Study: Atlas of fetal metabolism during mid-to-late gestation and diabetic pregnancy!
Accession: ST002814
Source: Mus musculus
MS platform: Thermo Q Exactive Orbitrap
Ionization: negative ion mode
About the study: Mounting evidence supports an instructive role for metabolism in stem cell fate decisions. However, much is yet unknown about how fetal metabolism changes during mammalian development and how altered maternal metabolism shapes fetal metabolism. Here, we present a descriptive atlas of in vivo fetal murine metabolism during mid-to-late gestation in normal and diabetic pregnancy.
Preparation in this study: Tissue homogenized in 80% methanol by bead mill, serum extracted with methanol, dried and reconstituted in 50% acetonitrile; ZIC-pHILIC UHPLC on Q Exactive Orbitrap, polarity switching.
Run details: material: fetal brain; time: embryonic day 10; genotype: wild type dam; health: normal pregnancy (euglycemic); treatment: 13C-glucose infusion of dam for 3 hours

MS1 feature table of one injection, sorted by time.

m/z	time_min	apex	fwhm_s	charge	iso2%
312.9721	18.33	6.9e4	28	-	-
143.0053	18.33	6.4e4	42	-	-
190.9531	18.39	3.1e5	29	-	-
100.9873	18.39	3.1e5	38	-	-
294.8496	18.39	2.1e5	35	-	-
489.8500	18.39	2.0e5	25	-	-
166.9335	18.39	1.9e5	35	-	-
166.9479	18.39	1.8e5	38	-	-
400.7832	18.39	1.6e5	29	-	-
100.9898	18.39	1.6e5	29	-	-
334.8316	18.39	1.5e5	29	-	-
150.9605	18.39	1.4e5	42	-	-
495.8378	18.39	1.3e5	16	-	-
183.0231	18.39	1.3e5	35	-	-
206.9824	18.39	1.3e5	16	-	-
188.9031	18.39	1.2e5	20	-	-
199.9535	18.39	1.1e5	32	-	-
227.9461	18.39	1.0e5	29	-	-
555.8212	18.39	9.9e4	16	-	-
633.2900	18.39	9.8e4	28	-	-
109.9841	18.39	8.5e4	35	-	-
180.9242	18.39	8.2e4	32	-	-
482.8677	18.39	7.3e4	16	-	-
312.8545	18.39	5.9e4	25	-	-
122.9620	18.45	3.1e5	20	-	-
123.9996	18.45	2.7e5	42	-	-
122.9754	18.45	2.3e5	23	-	-
166.9311	18.45	2.1e5	32	-	-
162.9365	18.45	2.0e5	32	-	-
294.9608	18.45	1.6e5	16	-	-
184.9402	18.45	1.5e5	32	-	-
206.9172	18.45	1.4e5	32	-	-
140.9589	18.45	1.3e5	32	-	-
537.8291	18.45	1.1e5	25	-	-
143.9895	18.45	1.0e5	35	-	-
99.0045	18.45	8.1e4	32	-	-
188.9636	18.49	2.9e5	20	-	-
302.8886	18.49	1.9e5	20	-	-
567.7973	18.49	1.4e5	13	-	-
122.9846	18.49	1.2e5	38	-	-
178.9734	18.49	6.8e4	16	-	-
840.6931	18.55	2.3e5	16	-	-
734.7302	18.55	2.3e5	16	-	-
182.9365	18.55	7.6e4	45	-	-
73.0277	18.55	4.0e4	20	-	-
293.8968	18.61	3.2e5	20	-	-
363.8573	18.61	2.5e5	13	-	-
644.7401	18.61	2.3e5	17	-	-
456.8558	18.61	1.7e5	16	-	-
359.8681	18.61	1.6e5	20	-	-
309.8914	18.61	8.8e4	13	-	-
212.9562	18.61	8.6e4	17	-	-
206.0451	18.61	7.0e4	29	-	-
284.8966	18.61	6.2e4	17	-	-
250.0350	18.61	4.7e4	39	-	-
160.9627	18.61	4.3e4	46	-	-
516.7943	18.66	2.9e5	17	-	-
253.9043	18.66	2.9e5	26	-	-
424.8261	18.66	2.3e5	13	-	-
578.7687	18.66	2.0e5	17	-	-
371.8441	18.66	1.7e5	17	-	-
474.8035	18.66	9.8e4	17	-	-
146.9845	18.66	9.6e4	58	-	-
391.8389	18.66	6.0e4	13	-	-
350.8931	18.66	5.9e4	20	-	-
224.9201	18.66	5.4e4	26	-	-
532.7682	18.71	3.3e5	23	-	-
554.7499	18.71	3.0e5	20	-	-
100.9803	18.71	1.3e5	23	-	-
594.7426	18.71	1.3e5	17	-	-
138.9210	18.71	1.3e5	17	-	-
660.7140	18.71	1.2e5	13	-	-
375.8420	18.71	1.1e5	26	-	-
676.6874	18.71	9.8e4	17	-	-
490.7768	18.71	9.3e4	26	-	-
638.7319	18.71	8.1e4	13	-	-
203.9273	18.71	7.7e4	30	-	-
282.9012	18.71	6.1e4	36	-	-
556.7484	18.71	5.5e4	20	-	-
412.8292	18.71	4.2e4	26	-	-
269.8784	18.77	3.3e5	27	-	-
488.7788	18.77	3.1e5	23	-	-
344.8596	18.77	2.5e5	26	-	-
116.9711	18.77	2.2e5	17	-	-
138.9572	18.77	1.8e5	23	-	-
309.8706	18.77	1.5e5	26	-	-
472.8304	18.77	1.2e5	26	-	-
269.8994	18.77	1.1e5	27	-	-
216.9291	18.77	1.1e5	39	-	-
163.9347	18.77	1.1e5	36	-	-
98.9467	18.77	8.6e4	17	-	-
610.7161	18.77	7.9e4	20	-	-
572.7220	18.77	7.8e4	20	-	-
200.9074	18.77	7.5e4	33	-	-
379.8311	18.77	7.2e4	17	-	-
160.9688	18.77	7.0e4	33	-	-
654.7056	18.77	6.7e4	20	-	-
626.6898	18.77	6.1e4	26	-	-
159.9634	18.77	5.7e4	30	-	-
325.8651	18.77	5.7e4	20	-	-
260.9226	18.77	5.3e4	23	-	-
138.9467	18.77	5.2e4	30	-	-
534.7667	18.77	4.9e4	26	-	-
920.5623	18.77	3.7e4	26	-	-
174.9162	18.77	2.9e4	43	-	-
548.7422	18.83	2.8e5	27	-	-
266.9120	18.83	2.4e5	36	-	-
116.9433	18.83	2.3e5	23	-	-
570.7239	18.83	2.2e5	23	-	-
203.9064	18.83	1.9e5	30	-	-
406.8209	18.83	1.8e5	23	-	-
116.9538	18.83	1.8e5	33	-	-
138.9224	18.83	1.6e5	23	-	-
138.9340	18.83	1.3e5	30	-	-
520.7265	18.83	1.2e5	23	-	-
138.9351	18.83	1.1e5	20	-	-
220.8482	18.83	1.1e5	27	-	-
428.8027	18.83	9.7e4	23	-	-
440.7998	18.83	9.3e4	17	-	-
325.8442	18.83	8.8e4	23	-	-
138.9597	18.83	8.7e4	23	-	-
391.8156	18.83	8.1e4	20	-	-
181.9454	18.83	7.9e4	33	-	-
182.9210	18.83	7.9e4	33	-	-
182.9015	18.83	7.8e4	26	-	-
72.9609	18.83	7.6e4	20	-	-
285.8731	18.83	7.4e4	23	-	-
550.7408	18.83	7.0e4	30	-	-
160.9243	18.83	6.6e4	36	-	-
670.6804	18.83	6.6e4	23	-	-
692.6617	18.83	6.2e4	26	-	-
456.7737	18.83	5.7e4	23	-	-
814.5984	18.83	4.8e4	20	-	-
198.8715	18.83	4.6e4	20	-	-
118.9998	18.83	4.1e4	29	-	-
189.9306	18.83	4.1e4	30	-	-
387.8179	18.83	4.1e4	26	-	-
936.5365	18.83	4.0e4	29	-	-
224.8874	18.83	2.7e4	23	-	-
184.9860	18.83	2.5e4	75	-	-
116.9442	18.88	2.1e5	47	-	-
564.7162	18.88	2.1e5	26	-	-
400.7871	18.88	1.9e5	23	-	-
116.9532	18.88	1.9e5	16	-	-
504.7528	18.88	1.9e5	27	-	-
488.8046	18.88	1.8e5	27	-	-
504.7788	18.88	1.8e5	23	-	-
360.8338	18.88	1.7e5	23	-	-
194.9060	18.88	1.7e5	27	-	-
458.7528	18.88	1.7e5	23	-	-
586.6979	18.88	1.6e5	23	-	-
97.9820	18.88	1.5e5	36	-	-
366.8665	18.88	1.4e5	27	-	-
177.9295	18.88	1.3e5	30	-	-
444.7765	18.88	1.2e5	23	-	-
482.7321	18.88	1.1e5	30	-	-
526.7604	18.88	9.9e4	23	-	-
180.9502	18.88	9.4e4	36	-	-
294.8237	18.88	9.4e4	23	-	-
204.8817	18.88	9.2e4	27	-	-
542.7342	18.88	8.2e4	26	-	-
566.7140	18.88	8.0e4	20	-	-
602.6715	18.88	7.5e4	40	-	-
160.9704	18.88	7.4e4	26	-	-
160.9405	18.88	7.2e4	23	-	-
116.9405	18.88	7.2e4	26	-	-
240.8940	18.88	6.6e4	23	-	-
686.6537	18.88	6.5e4	23	-	-
116.9241	18.88	6.3e4	23	-	-
416.7611	18.88	6.0e4	26	-	-
180.9303	18.88	5.4e4	26	-	-
610.7414	18.88	5.3e4	23	-	-
360.8596	18.88	5.3e4	23	-	-
390.8475	18.88	5.2e4	30	-	-
626.7160	18.88	5.1e4	23	-	-
506.7506	18.88	5.0e4	26	-	-
632.7235	18.88	4.9e4	23	-	-
376.7690	18.88	4.7e4	23	-	-
400.8131	18.88	4.5e4	20	-	-
490.8034	18.88	4.4e4	17	-	-
260.8922	18.88	4.1e4	20	-	-
287.8502	18.88	4.1e4	23	-	-
204.8718	18.88	4.0e4	20	-	-
346.8191	18.88	3.9e4	20	-	-
198.8939	18.88	3.8e4	26	-	-
125.0025	18.88	3.7e4	26	-	-
604.7340	18.88	3.6e4	23	-	-
260.9259	18.88	3.5e4	20	-	-
179.9088	18.88	3.4e4	26	-	-
341.8391	18.88	3.4e4	13	-	-
154.8926	18.88	3.2e4	23	-	-
264.8741	18.88	3.2e4	20	-	-
154.9352	18.88	3.1e4	20	-	-
180.9866	18.88	3.1e4	36	-	-
702.6272	18.88	2.7e4	47	-	-
95.9739	18.88	2.6e4	30	-	-
254.8700	18.94	3.2e5	26	-	-
382.8412	18.94	2.4e5	23	-	-
244.9298	18.94	2.4e5	33	-	-
115.9736	18.94	2.2e5	30	-	-
285.8522	18.94	1.9e5	30	-	-
338.8129	18.94	1.7e5	26	-	-
414.7631	18.94	1.7e5	23	-	-
141.9716	18.94	1.6e5	36	-	-
436.7707	18.94	1.5e5	23	-	-
218.9121	18.94	1.5e5	30	-	-
300.8576	18.94	1.4e5	30	-	-
422.7948	18.94	1.4e5	23	-	-
398.8150	18.94	1.3e5	26	-	-
138.9451	18.94	1.1e5	30	-	-
138.9442	18.94	1.1e5	36	-	-
220.8945	18.94	1.0e5	26	-	-
242.8933	18.94	1.0e5	30	-	-
220.8966	18.94	1.0e5	23	-	-
220.9203	18.94	1.0e5	33	-	-
580.6904	18.94	8.5e4	58	-	-
224.8817	18.94	7.8e4	30	-	-
240.8557	18.94	7.7e4	23	-	-
72.9748	18.94	7.6e4	26	-	-
256.8681	18.94	7.0e4	26	-	-
460.7509	18.94	6.5e4	20	-	-
182.9900	18.94	6.4e4	141	-	-
588.6963	18.94	5.9e4	23	-	-
174.9222	18.94	5.8e4	26	-	-
138.9299	18.94	5.7e4	16	-	-
708.6352	18.94	5.7e4	29	-	-
156.9377	18.94	5.4e4	100	-	-
159.0045	18.94	5.4e4	50	-	-
438.7687	18.94	5.4e4	20	-	-
376.8073	18.94	5.3e4	23	-	-
100.9628	18.94	5.1e4	36	-	-
830.5722	18.94	4.9e4	33	-	-
506.7763	18.94	4.6e4	23	-	-
271.8765	18.94	4.6e4	27	-	-
138.9626	18.94	4.4e4	23	-	-
522.7507	18.94	4.2e4	13	-	-
664.6716	18.94	4.1e4	44	-	-
220.8999	18.94	4.0e4	16	-	-
582.6879	18.94	4.0e4	29	-	-
407.7894	18.94	3.9e4	20	-	-
266.0090	18.94	3.8e4	93	-	-
642.6899	18.94	3.7e4	47	-	-
138.9496	18.94	3.7e4	17	-	-
724.6090	18.94	3.7e4	34	-	-
604.6697	18.94	3.6e4	29	-	-
205.9045	18.94	3.2e4	23	-	-
204.9295	18.94	3.1e4	17	-	-
620.7076	18.94	3.0e4	26	-	-
262.9020	18.99	1.3e5	33	-	-
116.9911	18.99	9.9e4	23	-	-
220.8518	18.99	8.8e4	20	-	-
520.7518	18.99	8.6e4	23	-	-
182.9040	18.99	6.6e4	20	-	-
116.9654	18.99	6.1e4	26	-	-
160.9266	18.99	6.1e4	29	-	-
298.8744	18.99	5.1e4	30	-	-
198.8743	18.99	4.2e4	26	-	-
97.9631	18.99	4.0e4	26	-	-
134.9236	18.99	3.9e4	30	-	-
196.9240	18.99	3.8e4	26	-	-
202.8996	18.99	3.7e4	23	-	-
163.9536	18.99	3.2e4	26	-	-
341.8181	18.99	2.8e4	16	-	-
116.9452	19.04	1.8e5	23	-	-
100.9962	19.04	1.0e5	23	-	-
182.9370	19.04	9.3e4	47	-	-
182.9689	19.04	5.2e4	66	-	-
130.9733	19.04	3.6e4	26	-	-
846.5465	19.04	3.0e4	34	-	-
176.9369	19.04	2.7e4	16	-	-
100.9889	19.04	2.5e4	23	-	-
160.9409	19.10	4.7e4	50	-	-
202.9161	19.10	3.0e4	69	-	-
118.9498	19.10	2.0e4	23	-	-
116.9541	19.21	1.1e5	20	-	-
160.9419	19.21	3.7e4	38	-	-
184.9505	19.21	2.0e4	56	-	-
194.9473	19.26	5.4e4	75	-	-
184.9328	19.26	3.1e4	114	-	-
786.6083	19.26	2.0e4	21	-	-
182.9537	19.32	5.7e4	56	-	-
642.6631	19.32	1.5e4	14	-	-
94.9688	19.32	1.1e4	114	-	-
116.9921	19.38	2.6e4	18	-	-
862.5202	19.38	2.3e4	38	-	-
561.7112	19.38	1.6e4	18	-	-
740.5833	19.38	1.6e4	31	-	-
618.6451	19.44	3.1e4	58	-	-
840.5376	19.44	1.7e4	28	-	-
103.9971	19.44	1.3e4	201	-	-
644.6887	19.44	1.3e4	39	-	-
172.9152	19.50	6.2e4	100	-	-
680.6456	19.50	2.6e4	32	-	-
116.9647	19.50	1.6e4	21	-	-
742.6450	19.50	1.4e4	21	-	-
720.6629	19.50	1.1e4	21	-	-
496.7083	19.56	1.0e5	35	-	-
596.6644	19.56	4.7e4	25	-	-
558.7082	19.56	4.5e4	32	-	-
498.7063	19.56	4.5e4	35	-	-
658.6641	19.56	3.6e4	32	-	-
634.6191	19.56	2.4e4	25	-	-
598.6626	19.56	2.0e4	25	-	-
696.6188	19.56	1.9e4	25	-	-
660.6622	19.56	1.8e4	17	-	-
560.7062	19.56	1.8e4	28	-	-
432.7349	19.56	1.7e4	17	-	-
780.6018	19.56	1.6e4	21	-	-
622.7073	19.56	1.4e4	25	-	-
756.5563	19.56	1.4e4	14	-	-
734.5746	19.56	1.4e4	18	-	-
178.9015	19.56	1.4e4	201	-	-
620.6434	19.56	1.3e4	21	-	-
158.9354	19.56	1.3e4	67	-	-
682.6430	19.56	1.2e4	35	-	-
436.7711	19.61	1.3e5	28	-	-
374.7709	19.61	1.1e5	28	-	-
116.9706	19.61	5.6e4	17	-	-
474.7273	19.61	5.4e4	28	-	-
438.7690	19.61	5.2e4	28	-	-
536.7266	19.61	5.1e4	21	-	-
376.7688	19.61	3.9e4	28	-	-
512.6816	19.61	3.7e4	25	-	-
430.7367	19.61	3.7e4	28	-	-
636.6823	19.61	2.7e4	21	-	-
574.6819	19.61	2.3e4	21	-	-
476.7250	19.61	2.3e4	25	-	-
538.7245	19.61	2.1e4	21	-	-
612.6371	19.61	1.9e4	17	-	-
514.6797	19.61	1.9e4	17	-	-
718.6015	19.61	1.8e4	35	-	-
674.6367	19.61	1.8e4	17	-	-
117.9529	19.61	1.6e4	39	-	-
301.8260	19.61	1.6e4	28	-	-
508.7298	19.61	1.5e4	18	-	-
569.6986	19.61	1.2e4	21	-	-
125.9579	19.68	1.5e4	39	-	-
161.9428	19.68	1.4e4	32	-	-
276.8935	19.68	1.4e4	28	-	-
518.7326	19.68	1.1e4	25	-	-
337.8189	19.68	1.1e4	21	-	-
314.8490	19.73	2.5e4	32	-	-
396.7937	19.73	1.3e4	21	-	-
91.0294	19.73	1.1e4	53	-	-
182.9871	19.79	5.2e4	32	-	-
232.9034	19.79	4.1e4	83	-	-
238.8832	19.79	1.8e4	28	-	-
294.8496	19.79	1.8e4	32	-	-
498.7334	19.79	1.7e4	28	-	-
340.8276	19.79	1.6e4	25	-	-
272.8362	19.79	1.5e4	32	-	-
336.8069	19.79	1.2e4	21	-	-
436.7858	19.79	1.1e4	17	-	-
442.7671	19.85	1.6e4	35	-	-
190.8900	19.85	1.6e4	56	-	-
365.9645	19.85	1.4e4	32	-	-
312.8282	19.85	1.3e4	21	-	-
154.0602	19.85	1.1e4	93	-	-
502.7582	19.85	1.1e4	32	-	-
254.8612	19.91	3.3e4	39	-	-
380.8201	19.91	2.1e4	39	-	-
376.7974	19.91	2.0e4	32	-	-
183.0286	19.91	1.9e4	57	-	-
266.8912	19.91	1.7e4	32	-	-
324.8542	19.91	1.3e4	39	-	-
420.8123	19.91	1.2e4	35	-	-
480.7793	19.91	1.1e4	21	-	-
278.8759	19.97	4.1e4	32	-	-
360.8229	19.97	3.0e4	32	-	-
182.9781	19.97	2.3e4	25	-	-
256.8621	19.97	2.2e4	29	-	-
320.8320	19.97	1.9e4	36	-	-
364.8464	19.97	1.7e4	32	-	-
482.7593	19.97	1.3e4	29	-	-
338.8428	19.97	1.2e4	21	-	-
466.7855	19.97	1.2e4	29	-	-
387.9465	19.97	1.1e4	21	-	-
187.9325	19.97	1.1e4	43	-	-
404.8385	19.97	1.1e4	14	-	-
306.8657	19.97	1.1e4	18	-	-
210.9244	20.03	4.3e4	43	-	-
366.8418	20.03	4.1e4	32	-	-
222.9090	20.03	2.9e4	29	-	-
250.9172	20.03	2.3e4	50	-	-
426.7929	20.03	2.1e4	29	-	-
343.9569	20.03	1.4e4	18	-	-
196.9304	20.03	1.3e4	57	-	-
332.8635	20.03	1.2e4	36	-	-
296.8544	20.03	1.1e4	25	-	-
409.9286	20.03	1.1e4	14	-	-
244.9042	20.09	1.5e5	46	-	-
282.9013	20.09	3.5e4	43	-	-
432.8131	20.09	3.1e4	21	-	-
344.8491	20.09	2.7e4	50	-	-
123.9446	20.09	2.5e4	14	-	-
174.9162	20.09	2.3e4	64	-	-
410.8200	20.09	1.7e4	32	-	-
388.8498	20.09	1.5e4	43	-	-
246.9023	20.09	1.4e4	39	-	-
287.9909	20.09	1.4e4	50	-	-
